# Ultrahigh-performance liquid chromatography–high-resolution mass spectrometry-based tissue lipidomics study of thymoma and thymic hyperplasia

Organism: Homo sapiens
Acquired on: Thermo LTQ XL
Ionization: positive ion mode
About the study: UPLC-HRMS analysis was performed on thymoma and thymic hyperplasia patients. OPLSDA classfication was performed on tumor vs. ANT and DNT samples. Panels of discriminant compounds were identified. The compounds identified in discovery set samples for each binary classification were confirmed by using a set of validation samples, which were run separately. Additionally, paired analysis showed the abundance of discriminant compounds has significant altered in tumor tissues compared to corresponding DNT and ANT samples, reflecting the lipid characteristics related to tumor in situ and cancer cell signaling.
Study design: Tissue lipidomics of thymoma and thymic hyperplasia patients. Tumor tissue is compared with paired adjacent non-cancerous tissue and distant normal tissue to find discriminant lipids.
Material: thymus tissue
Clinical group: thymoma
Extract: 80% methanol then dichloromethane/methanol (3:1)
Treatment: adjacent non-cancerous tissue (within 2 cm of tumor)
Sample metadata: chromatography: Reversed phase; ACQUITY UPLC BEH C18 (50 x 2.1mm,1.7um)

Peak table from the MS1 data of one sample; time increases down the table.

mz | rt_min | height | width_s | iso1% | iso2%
516.424 | 14.12 | 2.1e4 | 52 | - | -
1108.768 | 14.12 | 9.3e3 | 10 | 58 | 28
464.371 | 14.12 | 5.2e3 | 45 | - | -
198.714 | 14.12 | 4.5e3 | 6 | - | -
975.802 | 14.12 | 3.6e3 | 17 | - | -
977.818 | 14.12 | 3.5e3 | 19 | - | -
794.842 | 14.12 | 3.0e3 | 10 | - | -
623.643 | 14.14 | 7.1e4 | 8 | - | -
760.582 | 14.14 | 4.3e3 | 12 | - | -
651.673 | 14.14 | 4.3e3 | 6 | 54 | -
736.540 | 14.14 | 3.8e3 | 23 | - | -
186.148 | 14.14 | 3.4e3 | 123 | - | -
1125.793 | 14.14 | 3.0e3 | 8 | - | -
920.751 | 14.14 | 3.0e3 | 27 | 75 | -
113.107 | 14.16 | 7.1e4 | 69 | - | -
968.808 | 14.16 | 4.4e3 | 15 | 54 | -
664.585 | 14.18 | 3.7e4 | 9 | 36 | -
692.616 | 14.18 | 3.3e4 | 7 | 38 | -
196.829 | 14.18 | 6.9e3 | 9 | - | -
416.372 | 14.18 | 4.6e3 | 23 | - | -
545.458 | 14.19 | 5.7e3 | 45 | - | -
852.681 | 14.21 | 3.5e3 | 13 | - | -
388.340 | 14.21 | 3.5e3 | 44 | - | -
518.455 | 14.21 | 2.9e3 | 30 | - | -
630.616 | 14.23 | 1.2e4 | 6 | 39 | -
813.767 | 14.23 | 7.3e3 | 4 | 62 | -
488.392 | 14.23 | 5.5e3 | 44 | - | -
675.674 | 14.23 | 5.2e3 | 8 | 53 | -
813.632 | 14.25 | 1.4e4 | 11 | - | -
813.609 | 14.25 | 1.1e4 | 9 | 45 | -
813.562 | 14.25 | 7.1e3 | 8 | - | -
706.572 | 14.25 | 5.5e3 | 9 | - | -
775.667 | 14.25 | 3.9e3 | 8 | - | -
738.621 | 14.25 | 2.9e3 | 52 | - | -
688.607 | 14.27 | 7.4e4 | 8 | 32 | 5
814.664 | 14.27 | 3.0e4 | 8 | 25 | -
1017.624 | 14.27 | 1.0e4 | 8 | 35 | -
825.659 | 14.27 | 7.8e3 | 7 | 144 | -
951.632 | 14.27 | 7.8e3 | 9 | 53 | -
517.427 | 14.27 | 5.2e3 | 42 | - | -
693.562 | 14.27 | 4.7e3 | 8 | - | -
855.649 | 14.27 | 3.3e3 | 9 | - | -
653.564 | 14.27 | 3.3e3 | 9 | - | -
883.645 | 14.28 | 5.0e4 | 8 | 55 | 11
835.662 | 14.28 | 2.8e4 | 9 | 42 | 12
972.730 | 14.28 | 2.2e4 | 9 | 69 | 17
203.423 | 14.28 | 8.5e3 | 10 | - | -
198.707 | 14.28 | 6.2e3 | 15 | - | -
813.422 | 14.28 | 3.0e3 | 7 | - | -
965.572 | 14.28 | 2.9e3 | 13 | - | -
814.616 | 14.30 | 8.3e3 | 7 | - | -
732.588 | 14.30 | 6.7e3 | 10 | 48 | -
203.674 | 14.30 | 4.0e3 | 10 | - | -
102.129 | 14.30 | 3.2e3 | 7 | - | -
816.644 | 14.32 | 4.7e4 | 11 | 52 | 11
814.640 | 14.32 | 1.3e4 | 7 | 35 | -
813.790 | 14.32 | 7.9e3 | 10 | 58 | -
813.577 | 14.32 | 7.9e3 | 7 | - | -
813.588 | 14.32 | 6.5e3 | 6 | - | -
788.625 | 14.32 | 6.4e3 | 13 | 72 | -
892.674 | 14.32 | 4.6e3 | 9 | - | -
893.679 | 14.32 | 4.3e3 | 4 | - | -
813.948 | 14.32 | 3.0e3 | 7 | - | -
842.658 | 14.33 | 1.2e4 | 9 | 53 | -
196.832 | 14.33 | 9.5e3 | 8 | - | -
812.652 | 14.33 | 8.6e3 | 8 | 114 | -
787.582 | 14.33 | 6.6e3 | 8 | - | -
782.649 | 14.33 | 3.0e3 | 24 | - | -
857.629 | 14.35 | 3.4e4 | 10 | 53 | 17
800.147 | 14.35 | 8.5e3 | 5 | - | -
826.674 | 14.35 | 7.0e3 | 8 | 61 | -
701.250 | 14.35 | 4.5e3 | 26 | - | -
794.829 | 14.35 | 4.4e3 | 14 | - | -
576.569 | 14.35 | 4.3e3 | 8 | - | -
432.236 | 14.35 | 3.4e3 | 40 | - | -
617.981 | 14.35 | 2.9e3 | 13 | - | -
946.715 | 14.37 | 4.0e4 | 8 | 51 | 14
639.638 | 14.37 | 2.9e4 | 7 | 35 | -
628.598 | 14.37 | 1.2e4 | 5 | 31 | -
196.919 | 14.37 | 7.4e3 | 10 | - | -
198.710 | 14.37 | 6.9e3 | 9 | - | -
925.615 | 14.37 | 6.0e3 | 9 | - | -
495.566 | 14.37 | 4.0e3 | 21 | - | -
629.552 | 14.37 | 3.9e3 | 66 | - | -
356.351 | 14.37 | 3.1e3 | 14 | - | -
839.696 | 14.38 | 2.9e4 | 9 | 57 | 12
809.647 | 14.38 | 2.0e4 | 9 | 59 | 15
788.697 | 14.38 | 1.8e4 | 9 | 21 | -
196.834 | 14.38 | 1.0e4 | 11 | 34 | -
799.645 | 14.38 | 4.4e3 | 8 | - | -
965.596 | 14.38 | 3.6e3 | 15 | - | -
146.164 | 14.38 | 3.3e3 | 13 | - | -
614.596 | 14.38 | 3.3e3 | 40 | - | -
825.620 | 14.38 | 3.0e3 | 6 | - | -
787.740 | 14.40 | 1.2e4 | 8 | 29 | -
787.726 | 14.40 | 1.0e4 | 4 | 58 | -
787.621 | 14.40 | 8.8e3 | 10 | - | -
198.712 | 14.40 | 7.5e3 | 8 | - | -
991.606 | 14.40 | 6.3e3 | 9 | 51 | -
788.743 | 14.40 | 6.1e3 | 9 | - | -
